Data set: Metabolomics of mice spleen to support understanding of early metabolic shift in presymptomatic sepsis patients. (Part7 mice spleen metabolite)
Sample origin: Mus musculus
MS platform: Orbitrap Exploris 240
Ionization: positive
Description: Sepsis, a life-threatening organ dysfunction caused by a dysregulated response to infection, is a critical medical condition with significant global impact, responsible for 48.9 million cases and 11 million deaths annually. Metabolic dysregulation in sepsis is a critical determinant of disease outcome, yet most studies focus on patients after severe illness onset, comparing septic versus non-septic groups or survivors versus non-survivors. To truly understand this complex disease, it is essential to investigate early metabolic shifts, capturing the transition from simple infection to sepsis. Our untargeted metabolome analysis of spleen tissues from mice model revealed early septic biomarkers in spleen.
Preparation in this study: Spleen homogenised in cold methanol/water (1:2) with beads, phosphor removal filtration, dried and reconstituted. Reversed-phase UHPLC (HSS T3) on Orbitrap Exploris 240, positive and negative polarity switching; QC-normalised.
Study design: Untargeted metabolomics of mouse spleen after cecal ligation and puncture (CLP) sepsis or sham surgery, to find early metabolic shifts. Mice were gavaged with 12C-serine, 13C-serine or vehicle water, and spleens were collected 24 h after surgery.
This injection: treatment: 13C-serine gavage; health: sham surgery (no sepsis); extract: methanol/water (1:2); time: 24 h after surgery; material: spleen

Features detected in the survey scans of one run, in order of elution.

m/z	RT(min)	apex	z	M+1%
473.240	5.80	1.1e6	-	-
240.079	5.80	7.8e5	-	-
333.156	5.80	7.6e5	-	-
643.341	5.80	6.3e5	1	29
269.159	5.80	4.5e5	-	-
352.187	5.80	3.1e5	-	-
337.048	5.80	2.7e5	-	-
615.144	5.80	2.6e5	-	-
530.293	5.80	2.5e5	-	-
460.751	5.81	7.8e5	2	43
379.197	5.81	5.9e5	-	-
927.043	5.81	5.5e5	2	95
636.338	5.81	5.3e5	3	73
544.234	5.81	4.1e5	-	-
464.527	5.81	3.9e5	-	-
331.198	5.81	3.7e5	-	-
528.266	5.81	3.6e5	-	-
104.053	5.81	3.6e5	-	-
373.256	5.81	2.6e5	-	-
810.790	5.81	2.5e5	-	-
136.076	5.82	2.0e6	-	-
400.198	5.82	1.3e6	1	21
218.079	5.82	1.2e6	-	-
137.060	5.82	1.1e6	-	-
626.026	5.82	4.3e5	-	-
666.116	5.82	4.2e5	-	-
147.044	5.82	3.8e5	-	-
665.865	5.82	3.0e5	2	105
206.139	5.82	2.6e5	-	-
782.653	5.83	2.5e6	-	-
782.854	5.83	1.6e6	-	-
297.144	5.83	1.5e6	-	-
404.193	5.83	1.4e6	1	21
782.051	5.83	1.4e6	1	62
143.118	5.83	1.3e6	-	-
468.275	5.83	9.4e5	2	50
705.392	5.83	5.2e5	3	133
460.026	5.83	4.4e5	-	-
171.113	5.83	3.6e5	-	-
652.379	5.83	3.6e5	-	-
414.253	5.83	3.5e5	2	32
652.212	5.83	3.3e5	-	-
793.036	5.83	2.6e5	-	-
247.129	5.84	2.0e6	-	-
431.219	5.84	1.4e6	2	43
245.089	5.84	8.6e5	-	-
545.953	5.84	6.2e5	3	55
308.158	5.84	5.8e5	-	-
300.155	5.84	4.5e5	-	-
919.046	5.84	4.4e5	2	114
398.228	5.84	4.0e5	-	-
384.716	5.84	3.1e5	-	-
526.964	5.84	2.9e5	-	-
802.461	5.85	1.5e6	-	-
802.862	5.85	1.3e6	-	-
425.239	5.85	1.3e6	-	-
802.662	5.85	1.2e6	-	-
803.063	5.85	9.4e5	-	-
241.095	5.85	7.1e5	-	-
802.261	5.85	6.8e5	1	47
853.162	5.85	5.6e5	3	166
104.071	5.85	5.4e5	-	-
595.344	5.85	5.1e5	-	-
320.164	5.85	4.5e5	-	-
886.844	5.85	4.5e5	3	192
217.118	5.85	3.0e5	-	-
665.386	5.85	2.7e5	-	-
185.128	5.86	2.1e6	1	10
642.043	5.86	2.1e6	3	91
661.321	5.86	1.5e6	1	31
274.176	5.86	9.8e5	-	-
303.064	5.86	8.8e5	-	-
204.136	5.86	8.0e5	-	-
459.190	5.86	7.5e5	-	-
401.287	5.86	5.3e5	-	-
459.748	5.86	4.1e5	2	47
373.244	5.86	2.9e5	-	-
751.406	5.86	2.5e5	-	-
435.281	5.88	9.0e5	-	-
531.775	5.88	6.2e5	-	-
585.851	5.88	4.1e5	2	70
235.111	5.88	3.9e5	-	-
357.747	5.88	3.4e5	-	-
655.687	5.88	2.5e5	-	-
255.131	5.89	1.9e6	-	-
306.145	5.89	1.6e6	-	-
384.772	5.89	1.3e6	2	41
215.139	5.89	6.1e5	-	-
290.171	5.89	4.6e5	-	-
502.257	5.89	3.8e5	-	-
187.144	5.89	2.9e5	-	-
300.217	5.89	2.6e5	-	-
424.699	5.90	1.7e6	2	43
381.211	5.90	9.2e5	-	-
547.809	5.90	9.2e5	2	62
544.322	5.90	5.7e5	2	64
438.255	5.90	3.6e5	2	51
300.192	5.90	3.0e5	-	-
628.688	5.90	2.9e5	3	103
792.650	5.91	1.9e6	-	-
281.099	5.91	1.2e6	-	-
594.026	5.91	1.2e6	3	89
320.124	5.91	8.7e5	-	-
333.192	5.91	8.2e5	1	23
318.202	5.91	5.5e5	-	-
393.213	5.91	4.4e5	-	-
730.386	5.91	3.8e5	3	106
269.160	5.91	3.2e5	-	-
669.363	5.91	3.1e5	2	52
528.787	5.91	2.7e5	2	84
802.830	5.91	2.6e5	-	-
660.208	5.92	2.7e6	3	94
791.848	5.92	1.6e6	1	59
660.710	5.92	1.3e6	-	-
660.042	5.92	1.0e6	1	33
734.743	5.92	8.6e5	3	135
436.237	5.92	6.7e5	2	41
253.128	5.92	6.3e5	-	-
393.266	5.92	5.3e5	2	40
527.780	5.92	4.0e5	-	-
326.169	5.92	2.9e5	-	-
416.287	5.92	2.7e5	-	-
665.723	5.92	2.6e5	3	134
439.225	5.93	1.7e6	2	52
794.852	5.93	7.5e5	-	-
466.274	5.93	7.0e5	2	47
662.544	5.93	6.9e5	3	69
662.713	5.93	6.8e5	-	-
795.052	5.93	6.6e5	-	-
795.253	5.93	6.2e5	-	-
276.181	5.93	6.1e5	-	-
304.187	5.93	5.3e5	-	-
795.453	5.93	5.1e5	-	-
794.651	5.93	4.0e5	1	51
159.102	5.93	3.3e5	-	-
663.046	5.93	3.3e5	-	-
327.202	5.93	2.9e5	-	-
662.377	5.93	2.8e5	-	-
304.150	5.94	1.4e6	1	12
261.090	5.94	1.3e6	-	-
313.122	5.94	1.1e6	1	17
476.249	5.94	8.5e5	2	44
345.145	5.94	6.5e5	-	-
213.160	5.94	4.5e5	-	-
380.229	5.94	3.6e5	-	-
810.464	5.94	3.2e5	3	108
316.073	5.94	3.1e5	-	-
199.144	5.95	1.2e6	-	-
310.174	5.95	1.1e6	-	-
253.152	5.95	1.1e6	-	-
365.182	5.95	9.2e5	2	39
461.334	5.95	7.8e5	-	-
361.198	5.96	1.5e6	-	-
442.747	5.96	1.1e6	2	47
580.692	5.96	4.1e5	-	-
344.228	5.96	2.6e5	-	-
462.288	5.97	1.3e6	2	60
283.126	5.97	1.1e6	-	-
463.531	5.97	8.5e5	-	-
463.781	5.97	8.3e5	2	35
325.139	5.97	7.3e5	-	-
556.309	5.97	6.7e5	3	84
334.161	5.97	4.9e5	-	-
197.129	5.97	4.7e5	-	-
369.213	5.97	4.4e5	-	-
246.145	5.97	3.6e5	-	-
465.780	5.97	3.2e5	-	-
692.371	5.97	3.0e5	3	113
532.288	5.97	2.6e5	-	-
401.287	5.99	2.5e6	1	21
503.793	5.99	2.5e6	2	33
503.543	5.99	2.1e6	2	80
678.382	5.99	1.0e6	3	111
689.027	5.99	9.0e5	3	102
483.256	5.99	7.6e5	-	-
332.218	5.99	7.4e5	-	-
654.351	5.99	5.7e5	2	84
670.320	5.99	5.5e5	2	84
355.905	5.99	5.2e5	-	-
74.637	5.99	4.5e5	-	-
436.570	5.99	3.4e5	-	-
688.694	5.99	3.3e5	-	-
447.215	5.99	3.0e5	-	-
333.143	5.99	3.0e5	-	-
441.199	5.99	2.9e5	-	-
362.164	6.00	2.1e6	2	42
225.121	6.00	1.7e6	-	-
405.271	6.00	1.2e6	-	-
507.269	6.00	1.0e6	2	63
255.132	6.00	8.8e5	-	-
256.175	6.00	8.6e5	-	-
215.139	6.00	6.1e5	-	-
645.393	6.00	5.6e5	1	39
133.086	6.00	5.6e5	-	-
120.066	6.00	4.9e5	-	-
723.321	6.00	4.4e5	-	-
415.219	6.00	3.7e5	-	-
405.680	6.00	3.7e5	-	-
330.202	6.00	3.2e5	-	-
658.340	6.00	3.1e5	-	-
